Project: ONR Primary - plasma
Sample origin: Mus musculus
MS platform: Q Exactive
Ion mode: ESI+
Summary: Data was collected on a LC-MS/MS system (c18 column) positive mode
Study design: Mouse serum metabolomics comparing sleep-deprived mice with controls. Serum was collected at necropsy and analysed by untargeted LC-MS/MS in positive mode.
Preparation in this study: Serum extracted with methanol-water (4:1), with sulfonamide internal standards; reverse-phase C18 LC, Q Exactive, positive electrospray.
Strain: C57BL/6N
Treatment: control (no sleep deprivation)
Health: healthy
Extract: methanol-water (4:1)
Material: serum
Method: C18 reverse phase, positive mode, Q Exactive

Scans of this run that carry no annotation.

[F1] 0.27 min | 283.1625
166.084/999
140.068/562
283.162/126
164.931/43
96.922/32
167.087/31
98.919/21

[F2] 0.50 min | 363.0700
363.070/999
152.057/360
243.120/130
142.939/94
283.112/49
216.113/31
345.239/30
195.061/22
106.086/18
97.029/17
88.076/9

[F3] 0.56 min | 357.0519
357.053/999
277.096/860
233.070/327
207.054/179
251.080/139
189.043/122
163.028/99
276.076/33
278.101/28
145.017/28
100.991/19

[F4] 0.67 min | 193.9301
135.044/999
188.925/323
58.066/276
193.930/259
107.960/197
170.914/147
111.968/134
176.107/75
109.959/66
129.979/61
141.971/54
175.077/47
151.937/39
108.961/37
176.071/37
170.973/36
130.065/34
127.032/31
148.112/31
158.060/30
107.049/28
151.950/27

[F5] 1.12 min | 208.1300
84.960/999
143.997/258
125.986/250
208.133/153
102.970/110
184.969/92
167.013/67
149.060/62
174.985/24
162.007/23

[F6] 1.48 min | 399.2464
399.246/999
195.039/134
118.087/113
85.920/56

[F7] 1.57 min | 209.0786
84.960/999
143.997/220
125.986/197
209.079/153
149.059/126
102.970/94
191.935/86
186.965/71
178.086/38
167.013/37
85.963/29

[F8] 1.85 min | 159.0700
113.964/999
72.937/782
90.948/411
131.974/305
55.935/190
117.959/168
56.943/167
128.951/157
148.977/148
130.966/110
141.959/110
57.034/107
154.990/102
107.950/87
146.961/86
135.945/84
125.961/79
88.932/77
89.940/73
76.933/64
106.943/57
99.948/48
108.958/48
135.970/43
153.956/41
118.943/35
88.968/33
125.002/31
74.953/27
136.953/25
124.953/24
106.992/22
94.944/21
129.959/20
72.045/20

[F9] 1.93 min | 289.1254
289.125/999
217.105/641
84.960/129
267.058/127
248.901/103
237.908/102
192.910/99
265.895/80
273.954/55
58.066/50

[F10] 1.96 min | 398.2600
281.183/999
140.068/438
223.178/263
178.120/231
126.053/216
156.139/150
282.187/76
74.097/25

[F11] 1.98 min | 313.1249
313.125/999
296.078/125
248.900/116
84.960/113
192.910/102
195.152/74
90.984/54

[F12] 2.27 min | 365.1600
365.157/999
152.057/225
306.161/140
259.173/94
233.069/81
207.054/40
321.123/37
277.095/30
251.079/27
163.028/22
70.066/22
121.943/20
189.045/19
153.060/19
61.032/16

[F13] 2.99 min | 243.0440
197.012/999
179.001/614
215.023/246
220.028/206
105.034/153
202.017/139
220.993/130
116.963/116
160.990/85
73.029/73
187.008/59
226.145/58
89.060/36
86.060/34
243.045/33
56.965/28
238.038/28
142.982/26
219.996/26
95.086/26
123.080/24
93.070/22
132.958/22

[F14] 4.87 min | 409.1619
409.162/999
390.264/220
376.248/112
391.268/92
106.086/64
344.222/35
377.251/35
212.817/20
67.089/16
72.013/15

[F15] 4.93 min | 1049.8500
365.277/999
307.271/183
126.052/176
262.214/175
240.232/109
366.281/85
707.565/22

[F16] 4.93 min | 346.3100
242.238/999
241.235/596
240.232/337
243.241/130
57.070/28
184.178/26
185.181/23
95.086/21

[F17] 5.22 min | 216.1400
151.938/999
133.927/623
216.139/583
184.092/348
174.954/319
175.088/195
92.900/195
134.954/120
92.949/93
95.085/93
152.964/91
175.111/81
184.169/43
81.070/43
56.965/42
123.080/40
133.956/39
57.070/36
192.964/34
172.076/34
125.953/32
147.116/30
156.080/29
212.864/28
145.100/27
67.055/26
176.096/26
157.852/26
171.173/25
141.125/25
74.097/25
115.139/22
72.092/20

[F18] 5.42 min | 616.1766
616.177/999
557.163/502
498.150/121
558.166/91
499.155/17
543.146/11

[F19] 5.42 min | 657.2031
616.177/999
557.163/362
617.180/222
558.167/72
498.150/61
657.202/29

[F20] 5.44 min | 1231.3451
498.150/999
615.169/873
616.175/423
571.177/411
556.155/298
542.140/265
537.136/148
555.148/148
597.155/145
557.161/144
499.153/138
511.159/135
570.173/120
524.130/109
579.147/98
560.151/88
497.147/79
569.165/75
535.157/70
617.182/66
572.182/64
543.147/63
538.142/29
598.165/21
525.134/21
600.139/21

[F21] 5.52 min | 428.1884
341.131/999
172.943/907
154.932/643
323.120/497
136.922/368
190.953/352
364.146/238
195.959/168
346.136/135
56.965/108
359.141/83
177.948/66
213.969/60
387.164/59
342.135/58
305.107/51
69.034/48
355.146/44
324.123/33
129.054/31
95.085/29
186.959/27
382.157/25
81.034/23
89.060/23
57.070/22
111.044/22
71.086/22
243.163/22
218.974/21

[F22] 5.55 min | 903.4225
616.177/999
557.164/213
617.180/157
558.167/32

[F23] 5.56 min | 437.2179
357.261/999
358.264/90
270.243/86
303.120/62

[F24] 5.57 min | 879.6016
592.355/999
270.242/786
424.167/614
326.200/350
406.157/228
162.044/225
633.382/186
344.211/146
593.358/134
160.028/130
142.018/119
88.076/115
574.344/107
465.193/102
341.130/91
257.142/87
144.033/81
275.153/79
242.000/74
442.178/69
362.132/66
310.234/56
425.170/53
271.246/50
323.120/50
172.943/44
380.142/42
154.932/37
367.226/32
610.368/30
447.183/29
634.382/29
185.060/25
327.203/25
615.371/25
190.953/21

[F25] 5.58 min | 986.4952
616.177/999
268.263/226
557.163/191
617.180/152
58.066/60
657.202/27
558.167/27

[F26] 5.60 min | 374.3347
270.269/999
269.267/535
268.263/278
271.272/140
57.070/23
71.086/23

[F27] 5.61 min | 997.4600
616.177/999
557.164/186
617.180/169
614.180/47
657.203/34

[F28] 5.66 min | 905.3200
617.180/999
616.177/818
618.181/217
558.167/201
557.163/185
559.169/38
657.196/30

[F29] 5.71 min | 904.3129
616.177/999
617.179/326
557.164/242
558.165/58

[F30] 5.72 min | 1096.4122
616.177/999
617.178/187
557.164/174
1053.649/37
558.171/36
524.035/36
751.627/36
73.026/27

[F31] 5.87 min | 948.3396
616.177/999
557.163/226
617.182/165
656.169/24
657.202/21
89.060/20

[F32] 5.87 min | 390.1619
287.189/999
367.146/849
243.163/540
349.136/517
261.173/247
390.162/197
269.179/113
241.148/90
385.158/77
305.199/64
98.975/64
328.217/61
368.149/61
310.204/59
259.158/59
285.172/56
288.193/55
284.190/45
118.086/40
350.139/39
381.163/34

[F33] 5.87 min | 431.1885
367.146/999
287.189/941
349.135/720
243.163/345
390.162/295
261.173/152
269.178/117
368.149/72
288.192/68
385.156/66
310.205/59
350.139/55
285.173/54
98.975/51
305.199/51
328.216/49
241.147/47
381.162/39
284.189/29
391.165/26
259.158/25
431.187/23
244.166/23

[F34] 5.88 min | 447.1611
303.161/999
326.177/168
285.150/149
344.191/97
304.164/78
383.118/72
283.135/50
365.108/43
259.135/42
406.134/42
257.119/37
367.206/31
301.144/25
317.177/24

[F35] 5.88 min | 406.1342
303.161/999
326.177/171
285.150/160
344.189/122
283.136/86
304.164/81
259.135/54
89.060/44
257.120/42
90.948/33
72.937/33
301.143/25

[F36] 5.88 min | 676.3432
367.146/999
579.360/740
287.189/727
349.135/652
390.162/287
580.363/118
243.163/97
385.156/93
269.179/90
368.150/69
288.192/60
305.200/58
261.173/50
620.385/47
89.060/43
285.173/42
310.206/40
350.139/39
381.161/37
328.216/33
98.975/31
57.070/22
408.174/22
133.086/21

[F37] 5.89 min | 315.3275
269.266/999
270.269/194
268.263/134
315.327/129
86.096/27
57.070/23
71.086/21

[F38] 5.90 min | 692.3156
303.161/999
515.376/839
595.333/144
285.151/126
516.378/123
326.178/104
304.164/81
283.135/63
259.135/57
89.060/55
556.403/51
344.188/48
257.119/42
57.070/40
301.143/40
133.086/32
71.086/30
347.186/30
317.178/27
302.166/22
237.093/22

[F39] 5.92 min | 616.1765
616.177/999
557.163/476
498.149/121
558.168/90
89.060/27
499.152/10

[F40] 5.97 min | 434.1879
393.162/999
287.189/545
331.215/529
243.163/391
434.188/320
411.172/309
313.204/283
261.173/233
369.143/134
351.133/91
394.164/89
288.192/79
354.231/71
241.147/69
269.178/64
371.140/54
284.189/52
392.160/51
332.219/48
98.974/45
370.147/41
244.167/38
311.186/37
259.158/37
305.199/35
291.181/34
328.216/33
289.194/32
310.205/30
372.241/27
353.128/26
352.136/25
425.189/24
89.059/24
56.965/22
262.175/21
